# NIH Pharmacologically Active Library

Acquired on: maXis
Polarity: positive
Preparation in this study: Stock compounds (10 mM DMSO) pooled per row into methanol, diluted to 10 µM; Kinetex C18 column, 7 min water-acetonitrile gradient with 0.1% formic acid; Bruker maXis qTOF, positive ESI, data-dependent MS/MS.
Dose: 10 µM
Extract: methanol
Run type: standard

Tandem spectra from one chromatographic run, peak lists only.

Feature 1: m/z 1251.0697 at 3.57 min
**strong (over 40%)** 330.083
**medium (10 to 40%)** 142.817 / 198.081 / 215.055 / 250.109 / 329.237 / 330.122 / 348.093 / 606.679 / 651.245 / 864.617 / 996.081 / 1230.495
**weak (up to 10%)** 731.016 / 750.757 / 1029.754 / 1101.597 / 1151.070

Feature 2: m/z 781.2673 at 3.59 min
**strong (over 40%)** 308.102
**medium (10 to 40%)** 309.110 / 365.990
**weak (up to 10%)** 112.113 / 162.941 / 243.214 / 263.123 / 310.104 / 393.224 / 462.384 / 463.120 / 469.960 / 482.770 / 511.122 / 523.239 / 544.015 / 581.959 / 647.427

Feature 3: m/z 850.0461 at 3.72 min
**strong (over 40%)** 120.990 / 181.049 / 238.119 / 291.950 / 475.177 / 541.987 / 549.748 / 563.959 / 655.916 / 807.994
**medium (10 to 40%)** 319.924 / 384.198 / 431.975 / 442.981 / 617.046 / 675.955 / 675.981 / 809.020

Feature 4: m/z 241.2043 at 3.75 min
**strong (over 40%)** 48.029 / 93.068 / 97.994 / 103.054 / 110.003 / 121.097 / 123.118 / 123.123
**medium (10 to 40%)** 61.055 / 112.960 / 130.973 / 133.981 / 138.987 / 156.995 / 166.114 / 172.118 / 216.101 / 219.910

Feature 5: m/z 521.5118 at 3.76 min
**strong (over 40%)** 171.112 / 175.034 / 202.861 / 212.993 / 252.109 / 294.851 / 299.927 / 314.858 / 323.219 / 342.053 / 349.175 / 361.984 / 364.894 / 390.249 / 406.849 / 411.305 / 462.263 / 465.233

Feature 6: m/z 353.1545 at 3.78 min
**strong (over 40%)** 98.096 / 112.112
**medium (10 to 40%)** 99.094 / 101.004 / 113.116 / 128.049 / 145.109 / 156.943 / 170.083 / 173.081 / 176.933 / 196.178 / 196.923 / 202.102 / 216.128 / 251.083 / 294.117 / 353.152

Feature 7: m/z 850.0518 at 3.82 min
**strong (over 40%)** 807.992 / 808.993
**medium (10 to 40%)** 151.944 / 223.100 / 234.963 / 247.933 / 248.943 / 328.879 / 337.354 / 350.020 / 359.972 / 412.970 / 543.982 / 609.825 / 614.819 / 656.972 / 659.837 / 675.976

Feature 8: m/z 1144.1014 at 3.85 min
**strong (over 40%)** 223.092
**medium (10 to 40%)** 132.986 / 150.168 / 224.090 / 225.115 / 225.141 / 351.914 / 375.070 / 443.023 / 583.635 / 608.135 / 609.235 / 620.641 / 666.926 / 675.243 / 795.000 / 943.990 / 944.052

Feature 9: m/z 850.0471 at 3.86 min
**strong (over 40%)** 319.935 / 417.903 / 543.942 / 683.683 / 722.324 / 807.983 / 808.029 / 809.022
**medium (10 to 40%)** 277.881 / 372.930 / 391.938 / 460.916 / 520.102 / 546.263 / 627.667 / 663.118 / 770.616 / 808.096

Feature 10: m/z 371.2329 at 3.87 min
**strong (over 40%)** 353.221
**medium (10 to 40%)** 105.068 / 108.085 / 109.074 / 141.069 / 144.096 / 157.102 / 159.120 / 163.121 / 169.103 / 196.114 / 199.111 / 234.140 / 251.193 / 286.959 / 326.217 / 342.163 / 355.214

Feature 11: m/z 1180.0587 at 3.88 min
**strong (over 40%)** 259.059
**medium (10 to 40%)** 221.083 / 230.863 / 367.156 / 469.312 / 546.315 / 584.054 / 595.082 / 596.085 / 597.779 / 652.175 / 677.966 / 800.594 / 876.891 / 941.503 / 943.984 / 964.983 / 971.951

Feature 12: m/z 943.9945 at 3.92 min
**strong (over 40%)** 943.993
**medium (10 to 40%)** 253.137 / 259.051 / 261.054 / 378.857 / 395.484 / 423.872 / 445.893 / 465.968 / 482.787 / 572.719 / 604.234 / 626.082 / 665.632 / 701.176 / 750.740 / 762.016 / 877.905

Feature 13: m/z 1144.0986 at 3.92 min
**strong (over 40%)** 223.094
**medium (10 to 40%)** 224.103 / 225.099 / 546.300 / 667.785 / 790.657 / 848.186 / 854.708 / 887.028 / 900.851 / 940.221 / 943.994 / 944.983
**weak (up to 10%)** 227.064 / 383.149 / 484.257 / 822.051 / 1041.564

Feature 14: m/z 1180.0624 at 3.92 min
**strong (over 40%)** 259.054
**medium (10 to 40%)** 132.983 / 191.116 / 199.052 / 257.107 / 257.960 / 260.053 / 261.154 / 324.985 / 447.803 / 513.812 / 730.892 / 833.687 / 865.307 / 878.695 / 943.999 / 944.989 / 982.852

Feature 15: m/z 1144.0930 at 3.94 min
**strong (over 40%)** 223.096
**medium (10 to 40%)** 146.932 / 222.942 / 224.094 / 438.860 / 502.845 / 614.917 / 688.730 / 705.673 / 709.935 / 737.238 / 761.697 / 843.803 / 852.271 / 861.827 / 943.984 / 944.999 / 950.894

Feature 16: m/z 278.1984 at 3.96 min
**strong (over 40%)** 111.069 / 137.082
**medium (10 to 40%)** 103.053 / 134.095 / 136.074 / 140.111 / 152.108 / 166.143 / 209.139 / 262.169 / 263.177
**weak (up to 10%)** 143.088 / 166.078 / 177.140 / 190.860 / 193.174 / 261.160 / 270.188

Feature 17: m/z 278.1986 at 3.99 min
**strong (over 40%)** 111.068
**medium (10 to 40%)** 99.974 / 103.052 / 108.081 / 118.063 / 120.996 / 136.082 / 137.085 / 150.886 / 151.103 / 152.108 / 152.131 / 153.111 / 190.874 / 193.105 / 250.091 / 263.166 / 278.200

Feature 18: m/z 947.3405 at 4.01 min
**strong (over 40%)** 474.172 / 475.173
**medium (10 to 40%)** 476.174
**weak (up to 10%)** 112.115 / 477.166

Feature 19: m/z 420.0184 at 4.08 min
**strong (over 40%)** 253.087 / 292.105 / 293.116
**medium (10 to 40%)** 120.046 / 123.116 / 136.977 / 156.053 / 185.094 / 192.077 / 198.931 / 231.147 / 234.090 / 252.080 / 254.092 / 264.109 / 348.232 / 362.026 / 376.223

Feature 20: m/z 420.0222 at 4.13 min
**strong (over 40%)** 155.049 / 253.082 / 292.104 / 293.115
**medium (10 to 40%)** 160.041 / 221.083 / 226.122 / 234.102 / 254.095 / 294.117 / 418.253
**weak (up to 10%)** 156.060 / 172.079 / 182.813 / 195.095 / 217.065 / 237.081 / 277.088

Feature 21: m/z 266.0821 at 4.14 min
**strong (over 40%)** 134.062 / 136.077 / 146.093 / 158.976 / 160.973 / 192.099 / 255.010
**medium (10 to 40%)** 95.076 / 106.069 / 120.080 / 130.063 / 132.060 / 148.078 / 162.094 / 169.963 / 172.956 / 240.010 / 257.002

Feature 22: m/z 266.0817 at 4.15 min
**strong (over 40%)** 158.975
**medium (10 to 40%)** 106.083 / 115.056 / 117.059 / 118.065 / 119.072 / 120.049 / 122.065 / 131.055 / 132.057 / 133.087 / 134.062 / 135.066 / 136.080 / 146.095 / 161.981 / 162.098 / 167.081

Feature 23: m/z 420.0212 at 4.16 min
**strong (over 40%)** 127.045 / 141.074 / 178.100 / 181.063 / 195.914 / 233.191 / 249.122 / 253.092 / 278.095 / 292.111 / 293.112 / 340.126
**medium (10 to 40%)** 110.917 / 155.051 / 177.863 / 190.054 / 233.012 / 307.115

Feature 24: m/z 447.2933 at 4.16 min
**strong (over 40%)** 447.291
**medium (10 to 40%)** 107.061 / 143.973 / 148.049 / 195.009 / 219.081 / 221.074 / 226.128 / 270.087 / 276.103 / 296.165 / 307.112 / 314.039 / 364.112 / 370.206 / 378.082 / 383.992 / 427.145

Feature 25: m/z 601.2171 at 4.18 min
**strong (over 40%)** 115.051 / 266.111 / 268.061 / 269.065 / 280.109 / 290.100 / 294.123 / 308.104 / 451.471 / 525.180
**medium (10 to 40%)** 251.080 / 295.121 / 389.108 / 503.278 / 505.025 / 524.131 / 536.169 / 569.173

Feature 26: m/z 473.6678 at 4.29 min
**strong (over 40%)** 98.098 / 112.114
**medium (10 to 40%)** 95.925 / 97.014 / 100.102 / 105.011 / 147.047 / 166.153 / 201.000 / 227.888 / 254.037 / 254.202 / 274.036 / 282.803 / 359.244 / 417.106 / 473.663
**weak (up to 10%)** 371.101

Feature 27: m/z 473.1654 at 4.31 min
**strong (over 40%)** 98.097 / 112.113 / 473.166
**medium (10 to 40%)** 52.023 / 99.095 / 113.117 / 121.097 / 147.048 / 166.217 / 205.135 / 260.939 / 261.099 / 268.053 / 344.878 / 368.890 / 371.074 / 372.096 / 431.127

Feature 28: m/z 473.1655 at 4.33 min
**strong (over 40%)** 98.099 / 99.097 / 112.112 / 121.031 / 145.047 / 156.955 / 183.020 / 199.088 / 253.083 / 261.109 / 270.034 / 277.931 / 303.044 / 317.054 / 333.210 / 371.102 / 376.675 / 397.112

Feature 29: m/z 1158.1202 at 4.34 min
**strong (over 40%)** 237.109
**medium (10 to 40%)** 127.107 / 236.167 / 238.113 / 315.175 / 645.735 / 709.999 / 781.923 / 850.906 / 943.991 / 944.038 / 944.564 / 951.747 / 955.022
**weak (up to 10%)** 306.801 / 926.987 / 964.951 / 1014.817

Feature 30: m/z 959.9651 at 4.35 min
**strong (over 40%)** 488.300 / 504.258
**medium (10 to 40%)** 317.810 / 412.284 / 430.287 / 464.092 / 480.253 / 489.306 / 490.306 / 491.302 / 498.303 / 505.283 / 509.211 / 510.283 / 522.237 / 706.212 / 730.434 / 856.867

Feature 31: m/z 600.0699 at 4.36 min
**strong (over 40%)** 112.115 / 600.073
**medium (10 to 40%)** 111.099 / 213.034 / 224.061 / 266.079 / 338.931 / 362.242 / 394.964 / 396.938 / 413.265 / 454.257 / 499.805 / 504.770 / 505.273 / 527.234 / 547.562 / 597.190

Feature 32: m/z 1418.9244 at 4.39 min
**strong (over 40%)** 488.297 / 489.302
**medium (10 to 40%)** 954.607
**weak (up to 10%)** 412.281 / 430.294 / 466.304 / 470.283 / 490.303 / 953.603 / 955.599 / 969.555 / 970.559

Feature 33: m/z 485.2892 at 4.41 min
**strong (over 40%)** 125.065 / 128.061 / 185.140 / 203.953 / 204.955 / 209.137 / 240.154 / 296.250 / 308.222 / 320.227 / 326.897 / 394.847 / 412.273 / 413.274 / 414.281 / 466.274 / 470.284 / 470.557

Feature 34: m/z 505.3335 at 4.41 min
**strong (over 40%)** 505.335
**weak (up to 10%)** 122.006 / 209.911 / 257.028 / 280.179 / 306.324 / 320.138 / 383.812 / 421.368 / 422.231 / 441.203 / 458.249 / 459.183 / 462.332 / 467.277 / 488.304 / 496.744 / 503.349

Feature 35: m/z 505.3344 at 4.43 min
**strong (over 40%)** 505.332
**weak (up to 10%)** 158.089 / 163.175 / 171.112 / 173.096 / 181.100 / 188.123 / 206.108 / 225.126 / 252.900 / 255.136 / 263.126 / 273.161 / 285.168 / 301.252 / 395.120 / 401.691 / 403.144

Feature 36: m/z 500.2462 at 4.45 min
**strong (over 40%)** 191.070 / 233.117 / 234.120
**medium (10 to 40%)** 124.112 / 459.209 / 477.221 / 482.267
**weak (up to 10%)** 87.981 / 117.066 / 127.941 / 155.006 / 188.126 / 201.129 / 262.139 / 345.178 / 409.728 / 439.204 / 473.173

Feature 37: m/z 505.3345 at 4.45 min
**strong (over 40%)** 505.333
**medium (10 to 40%)** 121.069 / 163.114 / 207.035 / 209.096 / 215.148 / 235.150 / 245.133 / 251.130 / 266.127 / 280.895 / 286.042 / 385.104 / 412.092 / 413.109 / 441.106 / 459.162 / 479.251

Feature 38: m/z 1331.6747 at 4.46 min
**strong (over 40%)** 459.214 / 477.226
**medium (10 to 40%)** 460.216
**weak (up to 10%)** 417.228 / 478.227 / 653.307 / 662.316 / 862.432 / 872.405 / 882.431 / 882.923

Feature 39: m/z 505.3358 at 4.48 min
**strong (over 40%)** 505.332
**medium (10 to 40%)** 131.081 / 148.049 / 151.077 / 171.021 / 221.083 / 229.037 / 274.109 / 284.046 / 289.127 / 294.120 / 329.193 / 385.080 / 397.144 / 447.218 / 467.369 / 474.167 / 480.227

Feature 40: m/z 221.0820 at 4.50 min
**strong (over 40%)** 102.045 / 117.036 / 119.047 / 120.019 / 130.040 / 133.029 / 135.046 / 136.007 / 147.045 / 154.019 / 163.039 / 172.028 / 175.036 / 177.054 / 178.062 / 193.087 / 221.084
**medium (10 to 40%)** 146.040

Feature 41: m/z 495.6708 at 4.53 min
**strong (over 40%)** 221.081
**medium (10 to 40%)** 136.012 / 159.047 / 162.069 / 176.044 / 184.137 / 190.059 / 191.065 / 193.084 / 206.062 / 222.082 / 235.067 / 251.072 / 340.118 / 374.090 / 453.144 / 471.131 / 475.155

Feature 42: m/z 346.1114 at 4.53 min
**strong (over 40%)** 175.039 / 191.068 / 193.080 / 221.084
**medium (10 to 40%)** 63.966 / 100.090 / 130.044 / 132.017 / 147.051 / 149.048 / 154.022 / 163.040 / 178.068 / 179.028 / 197.192 / 206.050 / 221.160 / 283.088

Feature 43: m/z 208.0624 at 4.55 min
**strong (over 40%)** 136.006 / 172.044
**medium (10 to 40%)** 98.065 / 104.059 / 106.042 / 107.046 / 108.996 / 119.056 / 133.990 / 134.037 / 135.043 / 154.020 / 162.066 / 163.041 / 173.026 / 175.045 / 178.089 / 190.063

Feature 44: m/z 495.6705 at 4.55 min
**strong (over 40%)** 221.081
**medium (10 to 40%)** 136.006 / 160.046 / 162.066 / 172.031 / 177.058 / 190.064 / 191.033 / 193.083 / 222.086 / 233.059 / 251.072 / 337.103 / 340.113 / 356.077 / 374.090 / 471.134 / 472.148

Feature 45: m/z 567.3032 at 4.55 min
**strong (over 40%)** 250.176 / 340.113
**medium (10 to 40%)** 251.179 / 341.121
**weak (up to 10%)** 163.806 / 165.064 / 206.119 / 215.128 / 222.081 / 231.750 / 233.051 / 244.093 / 339.415 / 342.108 / 355.174 / 360.112 / 386.981 / 564.281

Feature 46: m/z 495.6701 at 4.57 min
**strong (over 40%)** 221.082
**medium (10 to 40%)** 154.020 / 162.065 / 190.066 / 193.084 / 222.084 / 233.058 / 251.069 / 340.112 / 356.078 / 471.146
**weak (up to 10%)** 136.010 / 161.061 / 178.061 / 206.057 / 337.103 / 453.125 / 454.144

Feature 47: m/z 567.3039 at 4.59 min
**strong (over 40%)** 250.178 / 340.115
**medium (10 to 40%)** 251.182 / 341.116
**weak (up to 10%)** 101.086 / 106.070 / 157.140 / 176.081 / 191.036 / 249.858 / 264.079 / 271.141 / 320.979 / 325.800 / 340.053 / 342.121 / 495.114 / 564.365

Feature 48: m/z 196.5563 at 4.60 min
**strong (over 40%)** 116.067 / 135.826 / 136.009 / 141.020 / 168.090 / 175.981 / 182.082 / 185.023 / 192.991
**medium (10 to 40%)** 70.910 / 102.046 / 115.023 / 123.014 / 138.966 / 166.997

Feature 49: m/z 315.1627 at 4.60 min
**strong (over 40%)** 221.082
**medium (10 to 40%)** 91.058 / 107.090 / 128.918 / 147.047 / 149.058 / 162.067 / 175.038 / 176.047 / 178.060 / 189.052 / 190.059 / 191.034 / 193.085 / 206.056 / 229.056 / 263.107 / 267.099

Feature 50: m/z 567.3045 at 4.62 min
**strong (over 40%)** 250.179 / 299.951 / 340.109 / 415.214 / 489.223 / 564.381 / 565.351
**medium (10 to 40%)** 125.018 / 139.951 / 185.026 / 250.213 / 251.176 / 302.168 / 338.938 / 339.287 / 342.142 / 354.214 / 380.812

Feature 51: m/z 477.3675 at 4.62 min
**strong (over 40%)** 250.177
**medium (10 to 40%)** 51.987 / 145.102 / 157.082 / 159.122 / 168.141 / 183.115 / 191.149 / 195.120 / 209.133 / 211.149 / 227.142 / 227.182 / 237.162 / 251.184 / 252.187 / 319.243 / 337.252

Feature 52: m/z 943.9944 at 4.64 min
**strong (over 40%)** 250.179 / 944.003
**medium (10 to 40%)** 356.886 / 397.224 / 454.033 / 455.366 / 502.872 / 506.812 / 556.945 / 571.896 / 602.480 / 664.215 / 700.649 / 736.872 / 755.952 / 811.766 / 841.435 / 886.720

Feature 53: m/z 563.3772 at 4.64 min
**strong (over 40%)** 563.376
**medium (10 to 40%)** 486.169
**weak (up to 10%)** 74.938 / 190.118 / 218.087 / 238.968 / 250.175 / 258.114 / 289.131 / 301.107 / 331.201 / 340.285 / 341.199 / 378.915 / 391.099 / 488.849 / 520.052 / 549.352

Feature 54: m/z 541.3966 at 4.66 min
**strong (over 40%)** 117.090 / 136.977 / 165.015 / 168.981 / 191.961 / 197.992 / 210.913 / 234.823 / 237.963 / 249.892 / 250.922 / 260.094 / 308.718 / 320.965 / 338.971 / 433.449 / 502.113 / 509.948

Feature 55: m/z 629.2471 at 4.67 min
**strong (over 40%)** 304.109 / 336.131
**medium (10 to 40%)** 248.119 / 260.996 / 267.084 / 278.094 / 289.100 / 292.083 / 306.124 / 307.131 / 323.187 / 336.065 / 342.115 / 351.146 / 365.005 / 397.870 / 400.889 / 445.112

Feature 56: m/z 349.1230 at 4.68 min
**strong (over 40%)** 261.008 / 263.015 / 269.106 / 278.030
**medium (10 to 40%)** 52.986 / 131.085 / 140.925 / 141.027 / 192.077 / 196.106 / 225.075 / 226.041 / 229.133 / 240.049 / 254.056 / 276.033 / 304.054 / 313.137

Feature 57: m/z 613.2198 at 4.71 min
**strong (over 40%)** 267.075 / 317.114 / 320.103 / 539.157 / 569.187
**medium (10 to 40%)** 107.057 / 116.928 / 129.094 / 168.049 / 202.064 / 211.078 / 252.068 / 266.966 / 292.104 / 294.124 / 327.653 / 382.009 / 552.180

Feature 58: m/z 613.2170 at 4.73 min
**strong (over 40%)** 267.073 / 279.079 / 292.107 / 295.125 / 307.114 / 308.099 / 320.097 / 321.106 / 552.172 / 570.186
**medium (10 to 40%)** 221.067 / 235.095 / 306.121 / 317.113 / 453.253 / 527.170 / 551.158 / 569.168

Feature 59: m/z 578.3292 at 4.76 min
**strong (over 40%)** 171.118 / 542.310 / 578.332
**medium (10 to 40%)** 129.072 / 132.021 / 188.106 / 201.146 / 212.172 / 249.081 / 284.087 / 294.131 / 372.238 / 378.907 / 496.767 / 545.087 / 560.311 / 561.337 / 562.345

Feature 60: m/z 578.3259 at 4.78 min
**strong (over 40%)** 171.116 / 542.307
**medium (10 to 40%)** 129.068 / 131.083 / 143.087 / 159.072 / 165.107 / 173.118 / 178.081 / 189.126 / 200.904 / 217.115 / 295.713 / 316.208 / 543.306 / 560.314 / 578.317 / 578.331

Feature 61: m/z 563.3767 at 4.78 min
**strong (over 40%)** 143.088 / 407.150 / 460.114 / 529.279 / 561.357 / 563.383
**medium (10 to 40%)** 150.991 / 171.111 / 172.114 / 177.041 / 193.085 / 211.098 / 241.105 / 298.131 / 338.056 / 379.016 / 508.125 / 528.268

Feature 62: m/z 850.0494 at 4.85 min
**strong (over 40%)** 808.005
**medium (10 to 40%)** 121.953 / 236.957 / 299.011 / 338.975 / 436.134 / 442.349 / 448.760 / 511.577 / 516.830 / 537.877 / 545.204 / 563.943 / 601.479 / 625.729 / 657.028 / 667.878 / 676.020

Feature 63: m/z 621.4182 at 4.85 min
**strong (over 40%)** 621.411
**medium (10 to 40%)** 221.125 / 240.188 / 258.092 / 297.170 / 316.194 / 325.244 / 338.166 / 369.950 / 384.878 / 385.772 / 414.967 / 450.943 / 532.977 / 533.900 / 591.316
**weak (up to 10%)** 311.112 / 375.251

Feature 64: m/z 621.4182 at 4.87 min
**strong (over 40%)** 621.418
**weak (up to 10%)** 174.884 / 210.942 / 246.925 / 264.196 / 281.927 / 305.840 / 315.151 / 329.190 / 333.934 / 341.159 / 366.977 / 418.961 / 447.302 / 530.612 / 558.312 / 580.883 / 604.680

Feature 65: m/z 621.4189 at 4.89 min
**strong (over 40%)** 621.416
**weak (up to 10%)** 63.925 / 132.081 / 206.077 / 213.040 / 222.111 / 272.260 / 313.206 / 331.210 / 334.396 / 368.955 / 462.747 / 547.247 / 591.741 / 603.095 / 610.316 / 612.248 / 618.283

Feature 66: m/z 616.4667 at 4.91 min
**strong (over 40%)** 113.068 / 117.090 / 140.071 / 222.090 / 228.953 / 261.714 / 308.121 / 309.912 / 315.102 / 325.122 / 334.057 / 394.903 / 438.990 / 458.821 / 471.259 / 505.334 / 524.300 / 549.954

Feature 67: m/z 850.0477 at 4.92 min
**strong (over 40%)** 155.982 / 807.998 / 808.977
**medium (10 to 40%)** 175.986 / 214.962 / 403.844 / 414.286 / 418.436 / 421.079 / 429.963 / 452.961 / 456.199 / 460.131 / 534.043 / 563.957 / 645.448 / 675.996 / 676.992

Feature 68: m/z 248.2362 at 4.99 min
**strong (over 40%)** 248.238
**medium (10 to 40%)** 106.067 / 107.071 / 120.079 / 153.970 / 161.112 / 162.121 / 163.136 / 176.142 / 191.165 / 232.101 / 232.132 / 240.904

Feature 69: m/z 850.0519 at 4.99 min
**strong (over 40%)** 808.002
**medium (10 to 40%)** 230.914 / 236.954 / 248.896 / 436.941 / 471.946 / 476.997 / 481.838 / 500.990 / 543.963 / 544.985 / 565.696 / 579.129 / 584.371 / 635.962 / 727.302 / 809.025 / 809.981

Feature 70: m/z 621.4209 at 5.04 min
**strong (over 40%)** 112.113 / 315.105 / 433.474 / 619.407 / 621.414
**medium (10 to 40%)** 135.076 / 158.919 / 199.010 / 294.093 / 307.088 / 319.153 / 324.175 / 369.379 / 381.193 / 382.940 / 397.458 / 415.806 / 482.787

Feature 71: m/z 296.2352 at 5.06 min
**strong (over 40%)** 107.075 / 197.113 / 296.236
**medium (10 to 40%)** 94.016 / 109.062 / 133.064 / 146.063 / 148.900 / 160.042 / 167.072 / 182.095 / 182.189 / 193.094 / 196.111 / 196.764 / 201.104 / 210.128 / 215.090

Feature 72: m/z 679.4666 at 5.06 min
**strong (over 40%)** 679.465
**medium (10 to 40%)** 128.056 / 141.020 / 173.010 / 285.104 / 360.876 / 370.934 / 374.007 / 392.305 / 399.230 / 410.071 / 416.017 / 416.956 / 431.128 / 449.904 / 493.791 / 554.543 / 673.946

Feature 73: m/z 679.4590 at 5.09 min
**strong (over 40%)** 679.456
**medium (10 to 40%)** 130.014 / 146.096 / 183.028 / 251.086 / 263.947 / 273.167 / 362.871 / 369.180 / 391.442 / 392.920 / 443.296 / 459.175 / 471.311 / 497.020 / 570.008 / 595.019 / 663.451

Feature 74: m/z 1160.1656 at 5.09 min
**strong (over 40%)** 239.164
**medium (10 to 40%)** 164.949 / 168.183 / 240.114 / 240.171 / 280.059 / 397.232 / 449.836 / 454.351 / 454.771 / 599.810 / 665.884 / 708.727 / 777.072 / 943.983 / 944.976 / 962.487 / 999.099
